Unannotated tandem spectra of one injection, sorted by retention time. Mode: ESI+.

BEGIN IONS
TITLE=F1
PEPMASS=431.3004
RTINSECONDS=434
89.064 6
207.063 6
233.081 5
251.092 7
277.110 8
406.278 8
428.292 65
428.794 55
429.339 100
431.301 72
END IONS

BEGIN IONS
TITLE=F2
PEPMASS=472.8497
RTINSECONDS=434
85.105 31
89.064 95
133.092 100
144.084 50
177.122 49
233.081 30
251.090 61
277.112 32
333.203 38
450.309 46
END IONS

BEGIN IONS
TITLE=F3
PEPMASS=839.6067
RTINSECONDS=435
133.093 1
837.589 2
839.607 100
END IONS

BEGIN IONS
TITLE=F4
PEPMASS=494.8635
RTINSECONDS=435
85.105 27
89.064 60
133.092 100
144.085 22
177.121 37
241.229 22
251.091 26
277.108 24
472.320 21
492.322 37
END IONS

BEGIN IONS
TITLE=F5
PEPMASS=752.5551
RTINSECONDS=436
751.551 100
752.555 34
END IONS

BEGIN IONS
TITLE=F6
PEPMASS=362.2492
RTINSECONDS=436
161.072 7
163.037 12
181.047 6
207.064 19
233.081 14
251.092 32
277.109 21
321.138 9
340.235 17
362.249 100
END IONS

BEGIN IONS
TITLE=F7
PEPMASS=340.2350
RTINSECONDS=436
105.039 21
163.036 12
163.084 16
207.064 21
233.081 22
251.093 31
277.109 21
318.222 14
321.138 11
340.236 100
END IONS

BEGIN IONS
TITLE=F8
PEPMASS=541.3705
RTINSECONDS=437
89.064 4
133.093 5
144.085 1
177.121 3
333.207 1
481.390 1
538.362 11
538.863 8
539.365 4
541.371 100
END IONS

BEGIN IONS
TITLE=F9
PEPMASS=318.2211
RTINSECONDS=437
149.067 11
161.073 14
163.036 14
183.087 14
207.064 26
233.081 19
251.092 34
277.109 29
296.209 11
318.222 100
END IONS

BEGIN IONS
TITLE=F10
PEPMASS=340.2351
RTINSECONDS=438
105.038 15
163.036 12
163.084 11
207.064 23
233.081 18
251.092 26
277.109 24
318.223 11
321.138 8
340.235 100
END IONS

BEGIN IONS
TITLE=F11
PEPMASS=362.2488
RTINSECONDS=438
161.073 9
163.036 9
207.065 14
233.081 13
251.092 21
277.109 16
321.139 7
340.235 13
340.737 6
362.249 100
END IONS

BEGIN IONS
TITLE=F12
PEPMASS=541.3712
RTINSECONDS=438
89.064 3
133.092 5
144.084 2
177.122 3
289.177 1
333.204 1
538.362 12
538.865 8
539.366 4
541.371 100
END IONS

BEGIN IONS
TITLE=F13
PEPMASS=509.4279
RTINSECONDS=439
85.105 21
89.064 86
133.092 100
177.122 37
251.092 13
274.194 14
327.216 13
483.314 16
483.815 12
507.352 34
END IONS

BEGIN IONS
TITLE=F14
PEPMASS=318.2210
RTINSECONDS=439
150.070 12
161.073 16
163.037 15
183.087 18
189.053 13
207.065 36
233.080 30
251.093 37
277.109 33
318.221 100
END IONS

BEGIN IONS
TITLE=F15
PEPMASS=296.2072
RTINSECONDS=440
161.072 30
163.036 26
181.048 18
183.088 28
205.101 17
207.064 54
233.082 25
251.091 46
277.109 33
296.207 100
END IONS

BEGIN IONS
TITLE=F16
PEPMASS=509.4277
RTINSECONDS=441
85.105 28
89.064 91
133.092 100
177.121 45
207.064 10
251.094 13
274.194 15
475.326 12
483.313 12
507.353 20
END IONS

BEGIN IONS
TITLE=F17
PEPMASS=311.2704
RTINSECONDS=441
105.039 19
149.067 40
163.033 7
207.067 7
259.100 5
311.270 100
END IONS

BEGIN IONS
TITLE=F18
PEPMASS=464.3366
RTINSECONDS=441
71.089 22
85.104 35
89.064 100
133.092 95
165.099 45
177.121 38
251.093 25
296.205 33
415.292 26
439.285 21
END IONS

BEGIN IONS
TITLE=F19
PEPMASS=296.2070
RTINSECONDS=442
161.074 24
163.036 28
181.047 19
183.087 26
205.100 23
207.064 54
233.079 35
251.093 49
277.110 45
296.207 100
END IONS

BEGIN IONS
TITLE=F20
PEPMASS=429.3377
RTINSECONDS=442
89.064 1
133.091 1
165.100 1
207.062 1
233.080 2
251.092 2
277.109 1
406.278 2
406.779 1
429.338 100
END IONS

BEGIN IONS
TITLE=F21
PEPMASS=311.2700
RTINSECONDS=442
105.039 18
149.068 31
201.055 4
251.092 8
259.094 4
267.010 4
301.218 4
311.270 100
END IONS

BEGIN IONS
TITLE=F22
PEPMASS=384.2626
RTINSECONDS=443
161.072 5
207.063 12
233.080 10
251.092 16
277.109 16
321.137 6
362.250 11
362.753 5
365.164 4
384.264 100
END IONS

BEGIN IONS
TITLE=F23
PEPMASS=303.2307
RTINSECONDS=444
71.016 18
89.027 100
90.031 5
99.013 5
110.982 4
145.094 20
149.060 5
163.036 4
181.050 4
251.091 5
END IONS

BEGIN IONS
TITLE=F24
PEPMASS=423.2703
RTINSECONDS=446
134.991 10
153.002 40
162.987 32
180.999 100
182.003 5
199.010 15
237.064 4
END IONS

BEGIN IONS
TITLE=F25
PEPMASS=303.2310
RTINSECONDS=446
71.017 21
89.028 100
90.031 6
99.013 5
117.023 4
145.094 20
149.057 5
165.051 4
251.092 4
274.194 4
END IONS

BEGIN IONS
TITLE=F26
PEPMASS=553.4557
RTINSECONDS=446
85.104 7
89.064 34
133.092 43
177.121 20
296.207 6
318.220 12
340.235 100
340.738 39
341.240 7
504.352 5
END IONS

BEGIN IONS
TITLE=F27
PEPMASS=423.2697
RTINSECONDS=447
134.990 11
153.002 44
162.987 34
180.998 100
182.002 5
199.010 15
237.064 5
END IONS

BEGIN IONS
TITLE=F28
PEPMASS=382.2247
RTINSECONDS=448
192.964 34
207.064 34
210.978 54
214.029 29
228.989 100
230.165 41
233.082 40
251.092 53
277.108 43
285.055 41
END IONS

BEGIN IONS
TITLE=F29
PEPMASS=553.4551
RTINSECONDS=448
85.105 13
89.064 63
133.092 80
177.120 30
183.220 9
296.208 10
318.223 10
340.235 100
340.737 33
341.238 9
END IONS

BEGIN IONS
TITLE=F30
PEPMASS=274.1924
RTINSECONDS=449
161.073 33
163.035 24
183.087 28
192.967 49
207.063 43
210.978 76
228.989 100
251.092 38
257.058 24
274.193 33
END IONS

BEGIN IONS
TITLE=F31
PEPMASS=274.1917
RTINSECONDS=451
161.073 85
163.035 59
183.087 43
192.966 44
207.063 100
210.977 60
228.989 93
233.081 39
251.091 82
274.192 83
END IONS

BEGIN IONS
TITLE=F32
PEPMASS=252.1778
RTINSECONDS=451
119.007 28
126.050 26
139.059 58
145.024 34
161.072 66
163.035 66
181.047 59
189.052 32
207.063 100
233.081 36
END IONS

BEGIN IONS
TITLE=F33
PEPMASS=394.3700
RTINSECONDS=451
85.105 32
89.063 100
133.092 81
151.104 32
177.121 23
195.132 62
230.168 14
251.091 11
355.231 13
377.347 16
END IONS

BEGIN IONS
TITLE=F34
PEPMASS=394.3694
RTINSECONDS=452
71.088 11
85.104 28
89.064 100
133.092 98
151.103 40
177.120 19
195.132 81
230.164 26
377.336 14
391.770 13
END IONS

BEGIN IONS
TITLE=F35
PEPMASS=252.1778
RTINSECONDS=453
100.995 28
126.049 32
139.058 32
145.024 40
148.065 26
161.073 67
163.036 70
181.046 65
207.063 100
233.080 41
END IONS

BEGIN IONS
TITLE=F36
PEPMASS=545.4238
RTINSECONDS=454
487.379 1
503.345 1
543.351 1
543.408 2
545.423 100
END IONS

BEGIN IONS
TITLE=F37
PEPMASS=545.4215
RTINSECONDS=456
487.379 1
503.347 1
543.408 2
545.423 100
END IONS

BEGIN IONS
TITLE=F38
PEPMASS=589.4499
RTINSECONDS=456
547.374 1
551.353 1
587.435 2
589.451 100
END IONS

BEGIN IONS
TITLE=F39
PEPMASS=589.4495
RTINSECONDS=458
547.370 1
551.359 1
587.435 3
589.451 100
END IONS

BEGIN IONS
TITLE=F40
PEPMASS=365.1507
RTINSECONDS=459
163.036 9
207.063 9
233.077 12
243.106 7
251.091 12
277.108 8
321.142 7
362.242 14
362.749 23
365.152 100
END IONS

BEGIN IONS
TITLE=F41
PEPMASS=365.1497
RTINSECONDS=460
161.072 6
163.034 5
207.064 9
243.111 7
251.089 7
362.244 6
363.240 5
365.150 100
END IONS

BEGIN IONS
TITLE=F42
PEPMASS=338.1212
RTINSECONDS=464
98.979 27
116.990 16
133.106 11
145.107 11
149.065 11
159.003 37
159.125 17
177.015 27
219.022 11
338.123 100
END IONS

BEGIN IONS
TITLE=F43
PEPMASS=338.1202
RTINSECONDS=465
98.981 44
116.991 27
131.092 14
145.108 23
147.122 13
159.002 31
159.121 20
177.015 32
195.023 13
338.122 100
END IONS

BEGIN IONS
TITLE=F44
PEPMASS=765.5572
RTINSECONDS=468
337.115 3
338.120 1
355.293 1
369.311 1
451.282 3
452.286 1
762.527 1
762.574 1
763.540 1
765.559 100
END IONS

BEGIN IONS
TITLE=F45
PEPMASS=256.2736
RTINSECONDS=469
88.079 16
102.096 11
135.121 5
158.158 5
161.072 6
252.958 8
256.273 100
END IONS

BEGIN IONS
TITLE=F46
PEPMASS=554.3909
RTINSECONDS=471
117.095 1
133.089 2
175.140 1
177.115 1
233.188 1
537.452 1
551.378 3
551.884 1
552.378 1
554.392 100
END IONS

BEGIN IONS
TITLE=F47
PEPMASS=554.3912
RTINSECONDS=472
117.095 1
133.091 1
175.138 1
177.121 1
327.213 1
551.300 1
551.391 2
551.884 1
552.386 1
554.391 100
END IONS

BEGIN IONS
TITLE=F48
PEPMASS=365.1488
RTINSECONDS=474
98.982 3
105.039 4
159.015 4
243.108 7
365.149 100
END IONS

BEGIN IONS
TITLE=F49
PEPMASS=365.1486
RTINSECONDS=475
95.089 2
157.110 2
159.004 3
177.026 8
243.108 8
365.149 100
END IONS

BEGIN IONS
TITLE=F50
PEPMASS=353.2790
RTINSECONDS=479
197.019 18
215.030 20
333.215 15
351.191 22
351.226 100
353.282 22
END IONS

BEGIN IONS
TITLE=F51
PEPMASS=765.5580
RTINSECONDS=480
337.116 1
449.319 17
450.322 6
451.324 1
762.522 1
763.532 1
765.558 100
END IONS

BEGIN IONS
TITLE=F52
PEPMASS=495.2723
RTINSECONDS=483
89.062 5
133.092 9
383.141 9
385.160 14
439.208 29
440.210 8
441.223 27
442.225 8
493.345 100
495.272 100
END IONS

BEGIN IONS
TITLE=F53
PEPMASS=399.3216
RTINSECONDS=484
105.037 2
163.081 3
337.116 3
383.340 2
397.303 11
399.321 100
END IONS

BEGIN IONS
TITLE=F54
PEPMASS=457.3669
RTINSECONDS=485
133.107 1
403.355 1
421.361 3
422.366 2
437.353 1
439.370 1
455.367 10
457.366 100
END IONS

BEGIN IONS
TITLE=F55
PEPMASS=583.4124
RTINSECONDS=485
71.088 1
89.063 4
117.095 1
133.091 5
177.118 2
567.474 1
580.400 1
580.901 1
581.412 1
583.412 100
END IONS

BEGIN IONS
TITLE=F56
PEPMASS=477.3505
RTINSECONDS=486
251.054 24
252.057 4
307.121 34
308.129 7
363.188 25
443.364 5
474.333 7
474.379 6
475.342 16
477.350 100
END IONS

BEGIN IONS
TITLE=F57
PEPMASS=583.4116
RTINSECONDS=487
117.094 1
233.183 1
389.267 1
580.401 1
580.907 1
581.405 1
583.412 100
END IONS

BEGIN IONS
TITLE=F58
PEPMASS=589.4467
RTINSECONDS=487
317.186 5
337.118 4
519.290 2
586.402 3
586.449 3
586.897 1
587.272 1
587.338 2
587.417 8
589.445 100
END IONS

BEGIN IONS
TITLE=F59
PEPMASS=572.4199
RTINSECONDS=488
117.095 40
175.140 39
261.120 51
337.115 42
389.264 39
447.305 31
505.346 30
563.393 32
569.416 100
570.422 43
END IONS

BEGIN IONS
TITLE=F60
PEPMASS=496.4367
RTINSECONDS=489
89.062 11
133.089 13
151.115 6
269.143 8
385.162 28
441.225 100
442.225 15
493.352 28
494.330 18
494.359 16
END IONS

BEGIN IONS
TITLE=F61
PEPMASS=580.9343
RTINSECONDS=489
117.095 100
263.004 46
389.267 62
447.311 67
505.351 47
563.395 57
577.399 48
577.894 42
578.398 43
579.391 74
END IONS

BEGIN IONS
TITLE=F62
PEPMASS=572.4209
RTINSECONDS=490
117.094 32
175.138 35
261.120 47
337.113 56
365.151 34
389.263 39
447.306 44
563.398 35
569.417 100
570.420 66
END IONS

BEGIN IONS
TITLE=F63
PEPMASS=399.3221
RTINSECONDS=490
163.081 3
215.030 3
337.116 7
397.244 3
397.305 31
399.321 100
END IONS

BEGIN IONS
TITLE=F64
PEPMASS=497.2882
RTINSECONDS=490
269.148 3
329.102 2
385.158 11
386.165 5
441.223 36
442.229 14
494.354 5
495.274 5
495.358 9
497.288 100
END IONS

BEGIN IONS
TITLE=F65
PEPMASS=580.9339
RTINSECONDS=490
162.984 9
180.996 49
216.997 10
219.013 9
235.009 32
237.059 9
244.993 20
263.005 100
264.009 11
319.067 12
END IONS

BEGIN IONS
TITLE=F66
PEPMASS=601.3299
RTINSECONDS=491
179.074 14
259.043 18
315.107 41
316.111 5
471.190 11
499.258 11
527.255 17
528.260 5
545.266 16
601.330 100
END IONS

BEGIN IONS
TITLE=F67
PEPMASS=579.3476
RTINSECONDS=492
162.984 9
180.996 46
199.008 8
219.013 9
235.008 33
237.061 9
244.993 24
263.004 100
264.007 9
319.069 16
END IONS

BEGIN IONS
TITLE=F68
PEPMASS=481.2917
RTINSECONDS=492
404.731 2
425.231 10
426.242 3
441.255 3
443.375 2
463.344 3
478.300 2
479.278 5
479.331 11
481.294 100
END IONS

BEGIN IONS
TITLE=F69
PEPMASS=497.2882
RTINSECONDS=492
441.222 26
442.230 10
494.297 7
494.350 11
495.268 9
495.351 30
497.290 100
END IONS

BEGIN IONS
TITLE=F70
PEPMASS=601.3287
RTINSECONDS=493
179.074 13
259.043 16
315.107 39
316.110 5
471.190 10
499.257 11
527.254 15
545.265 17
546.268 5
601.329 100
END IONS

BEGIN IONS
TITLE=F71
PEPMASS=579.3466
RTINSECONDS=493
162.984 8
180.996 50
216.997 8
219.014 9
235.008 33
237.060 10
244.992 23
263.003 100
264.007 9
319.066 15
END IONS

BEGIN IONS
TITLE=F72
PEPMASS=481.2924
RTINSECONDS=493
109.106 2
425.229 9
426.232 3
478.330 2
479.290 3
479.345 4
481.293 100
END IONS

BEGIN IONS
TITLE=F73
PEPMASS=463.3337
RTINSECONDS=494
133.107 6
149.101 7
165.097 45
199.032 4
205.130 7
231.149 5
428.369 7
460.358 4
461.337 29
463.333 100
END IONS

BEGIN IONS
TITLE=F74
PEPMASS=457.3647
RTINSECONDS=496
127.042 8
151.010 3
153.020 3
171.035 3
197.018 3
199.031 12
454.354 3
455.347 13
457.363 100
END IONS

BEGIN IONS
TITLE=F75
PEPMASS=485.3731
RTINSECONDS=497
443.321 2
482.303 3
482.386 1
483.289 1
483.386 5
485.372 100
END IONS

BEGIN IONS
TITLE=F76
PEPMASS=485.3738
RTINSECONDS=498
95.088 2
309.285 2
443.323 3
482.294 2
482.339 2
482.367 2
483.329 2
483.379 8
485.372 100
END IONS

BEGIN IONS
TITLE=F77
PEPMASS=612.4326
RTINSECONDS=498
117.095 1
259.041 1
269.143 2
315.105 1
561.258 2
609.432 4
609.868 1
609.929 3
610.428 2
612.433 100
END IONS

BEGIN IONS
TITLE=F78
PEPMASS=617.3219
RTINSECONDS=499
259.043 10
269.145 21
315.107 29
389.183 12
540.018 18
561.263 16
613.937 19
614.447 20
615.454 16
617.323 100
END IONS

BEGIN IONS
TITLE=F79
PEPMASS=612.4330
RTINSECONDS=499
117.095 1
269.144 2
315.105 1
389.186 1
561.262 1
609.350 1
609.427 2
609.930 2
610.432 2
612.433 100
END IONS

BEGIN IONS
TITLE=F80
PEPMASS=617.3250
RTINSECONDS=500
179.074 9
259.043 10
269.145 20
315.106 31
389.184 13
540.021 14
561.261 12
613.936 21
614.443 19
617.325 100
END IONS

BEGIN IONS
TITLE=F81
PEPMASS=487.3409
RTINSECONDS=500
220.945 5
484.373 11
485.364 100
487.343 76
END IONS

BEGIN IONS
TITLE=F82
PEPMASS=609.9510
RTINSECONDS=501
117.096 37
175.140 25
233.181 29
265.129 32
389.266 32
417.255 27
563.397 29
607.358 33
607.432 100
608.412 54
END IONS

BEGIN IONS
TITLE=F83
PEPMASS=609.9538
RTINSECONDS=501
117.094 31
157.126 22
175.139 53
209.065 34
215.135 19
389.260 28
417.254 21
505.353 38
607.428 100
608.425 43
END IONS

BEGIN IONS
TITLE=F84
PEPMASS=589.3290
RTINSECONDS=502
143.038 5
171.035 3
323.157 3
379.220 9
397.231 7
398.233 3
533.262 6
586.455 5
587.430 100
589.329 27
END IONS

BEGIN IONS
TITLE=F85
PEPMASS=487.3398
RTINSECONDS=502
135.122 6
137.137 6
359.227 5
451.324 6
484.379 5
485.364 100
487.343 51
END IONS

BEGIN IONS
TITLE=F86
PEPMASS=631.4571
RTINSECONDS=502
117.096 2
175.139 3
505.349 2
589.346 2
621.431 2
628.430 40
628.929 24
629.433 17
629.933 3
631.457 100
END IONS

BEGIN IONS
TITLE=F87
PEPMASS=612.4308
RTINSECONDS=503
117.095 1
269.142 1
315.106 1
389.184 1
389.267 1
417.248 1
609.351 1
609.424 1
610.424 1
612.431 100
END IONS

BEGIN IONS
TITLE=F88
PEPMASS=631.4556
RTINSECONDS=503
117.095 2
175.140 2
589.360 3
621.441 2
628.427 47
628.926 27
629.434 20
629.473 14
629.928 6
631.456 100
END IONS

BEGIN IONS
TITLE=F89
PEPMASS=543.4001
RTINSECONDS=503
251.063 1
287.153 1
337.114 4
505.303 3
506.304 1
541.373 4
541.420 15
543.402 100
END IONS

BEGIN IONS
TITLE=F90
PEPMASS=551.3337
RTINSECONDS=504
421.195 3
449.265 11
450.267 2
451.279 6
477.258 10
478.262 3
493.261 2
495.269 5
549.318 16
551.334 100
END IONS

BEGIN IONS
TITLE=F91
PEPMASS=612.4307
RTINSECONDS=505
117.095 1
259.042 1
315.107 1
447.306 1
609.369 1
609.423 1
609.866 1
609.929 1
610.426 1
612.432 100
END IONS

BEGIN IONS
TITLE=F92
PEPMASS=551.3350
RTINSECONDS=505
449.263 8
450.265 3
451.277 4
477.260 10
478.271 2
493.253 2
495.268 4
549.318 14
549.386 3
551.335 100
END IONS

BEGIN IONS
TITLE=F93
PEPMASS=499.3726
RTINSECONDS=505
483.355 2
496.373 2
497.293 4
497.381 10
499.373 100
END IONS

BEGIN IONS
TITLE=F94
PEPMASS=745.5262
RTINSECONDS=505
233.090 1
310.291 1
365.148 1
742.446 1
742.505 1
743.407 1
743.467 1
743.523 2
743.988 1
745.527 100
END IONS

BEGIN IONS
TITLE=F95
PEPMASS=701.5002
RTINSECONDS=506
226.958 1
309.285 1
697.927 1
698.430 1
698.464 1
699.434 1
699.496 2
701.500 100
END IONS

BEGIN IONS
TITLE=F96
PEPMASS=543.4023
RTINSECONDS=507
89.064 2
337.112 4
540.371 20
540.872 9
541.306 2
541.419 15
541.857 2
543.403 100
END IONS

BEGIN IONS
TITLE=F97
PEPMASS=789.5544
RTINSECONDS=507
310.292 2
337.120 2
445.242 1
475.334 1
786.531 2
786.602 1
787.468 1
787.569 3
787.970 1
789.555 100
END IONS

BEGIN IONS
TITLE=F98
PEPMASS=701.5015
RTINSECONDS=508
309.290 1
310.294 1
365.146 1
697.980 1
698.437 1
699.492 2
701.501 100
END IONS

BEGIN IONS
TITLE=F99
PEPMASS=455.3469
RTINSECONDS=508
121.106 3
149.138 3
435.345 2
437.354 3
452.332 3
453.352 5
455.348 100
END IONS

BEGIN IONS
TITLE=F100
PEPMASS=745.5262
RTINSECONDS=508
311.301 1
337.111 1
365.147 1
742.455 1
742.524 1
743.466 2
743.505 2
743.934 1
743.985 1
745.528 100
END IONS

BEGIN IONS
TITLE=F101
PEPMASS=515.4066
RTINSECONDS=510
325.203 2
475.333 2
477.352 6
495.343 2
512.416 2
513.371 6
515.407 100
END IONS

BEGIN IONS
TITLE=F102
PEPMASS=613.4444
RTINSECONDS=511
317.177 1
561.370 1
561.876 1
610.367 1
610.410 1
610.448 1
611.355 1
611.425 19
611.924 13
613.444 100
END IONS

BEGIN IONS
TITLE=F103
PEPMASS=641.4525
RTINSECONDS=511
117.096 1
175.139 1
305.169 1
325.209 3
326.213 1
337.114 3
638.447 1
638.934 1
639.439 2
641.453 100
END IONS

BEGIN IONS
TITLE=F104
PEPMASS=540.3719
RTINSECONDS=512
133.090 3
497.287 3
537.351 5
537.395 4
538.366 6
538.864 4
540.372 100
END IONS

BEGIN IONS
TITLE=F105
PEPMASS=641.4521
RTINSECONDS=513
117.094 1
175.138 1
305.166 1
325.208 1
337.115 1
638.433 1
638.943 1
639.450 1
641.453 100
END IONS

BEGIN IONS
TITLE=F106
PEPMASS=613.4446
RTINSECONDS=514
317.183 4
545.361 2
561.379 5
610.338 3
610.381 2
610.419 3
610.911 2
611.420 18
611.924 17
613.445 100
END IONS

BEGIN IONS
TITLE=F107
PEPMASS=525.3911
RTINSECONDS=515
211.100 6
267.127 3
313.281 1
522.357 5
523.374 55
525.390 100
END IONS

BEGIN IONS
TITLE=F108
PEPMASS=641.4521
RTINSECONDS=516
117.094 1
325.208 1
389.262 1
505.349 1
638.443 1
641.453 100
END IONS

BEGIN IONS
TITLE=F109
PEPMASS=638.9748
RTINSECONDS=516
117.094 100
157.109 45
175.138 58
325.209 68
337.113 47
389.259 58
447.301 69
505.343 53
621.434 50
637.447 74
END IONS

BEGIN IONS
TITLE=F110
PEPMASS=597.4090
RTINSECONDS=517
87.047 1
261.139 2
545.383 2
574.404 7
574.904 4
575.401 1
594.421 2
595.346 2
595.418 4
597.407 100
END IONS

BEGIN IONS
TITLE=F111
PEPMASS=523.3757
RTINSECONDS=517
209.084 8
211.102 4
441.367 6
520.288 3
520.382 3
521.202 3
521.361 100
523.374 99
END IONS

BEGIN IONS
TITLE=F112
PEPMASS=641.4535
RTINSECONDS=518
117.095 1
175.137 1
325.207 1
337.116 1
389.261 1
447.306 1
505.347 1
563.390 1
639.452 1
641.454 100
END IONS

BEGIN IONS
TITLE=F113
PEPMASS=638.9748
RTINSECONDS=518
117.094 65
175.138 70
233.180 58
313.208 54
325.209 79
337.112 87
389.261 62
621.432 51
635.442 60
637.428 100
END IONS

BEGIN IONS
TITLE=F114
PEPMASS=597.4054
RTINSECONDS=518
87.047 2
261.139 4
545.382 3
574.400 7
574.905 4
575.401 2
594.409 2
595.400 4
595.441 4
597.408 100
END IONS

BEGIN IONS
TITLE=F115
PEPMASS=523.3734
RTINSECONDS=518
337.114 4
441.376 4
442.377 4
485.359 4
520.370 4
521.355 38
523.373 100
END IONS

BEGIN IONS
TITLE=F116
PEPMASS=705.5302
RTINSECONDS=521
184.078 2
226.950 1
365.147 19
366.152 3
670.972 1
702.482 2
702.536 4
703.466 5
703.515 5
705.530 100
END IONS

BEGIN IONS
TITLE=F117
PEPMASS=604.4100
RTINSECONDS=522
90.981 3
101.063 4
337.116 2
365.148 7
553.277 2
601.354 3
601.448 11
602.406 3
602.461 3
604.414 100
END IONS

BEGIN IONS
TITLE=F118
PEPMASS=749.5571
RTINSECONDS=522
89.062 1
233.083 1
337.107 1
365.142 1
745.552 1
746.563 7
747.428 1
747.520 5
747.569 6
749.558 100
END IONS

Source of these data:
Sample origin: Homo sapiens
Mass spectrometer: impact
Study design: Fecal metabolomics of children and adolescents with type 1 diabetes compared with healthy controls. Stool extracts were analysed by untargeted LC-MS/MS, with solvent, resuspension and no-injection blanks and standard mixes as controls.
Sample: clinical group: healthy; material: feces; extract: methanol-water (1:1); method: C18 reverse phase, positive ESI, Bruker Maxis Impact
Title: SEED Grants - - Fecal
Keywords: GNPS, SEED Grants, Metabolomics, Fecal
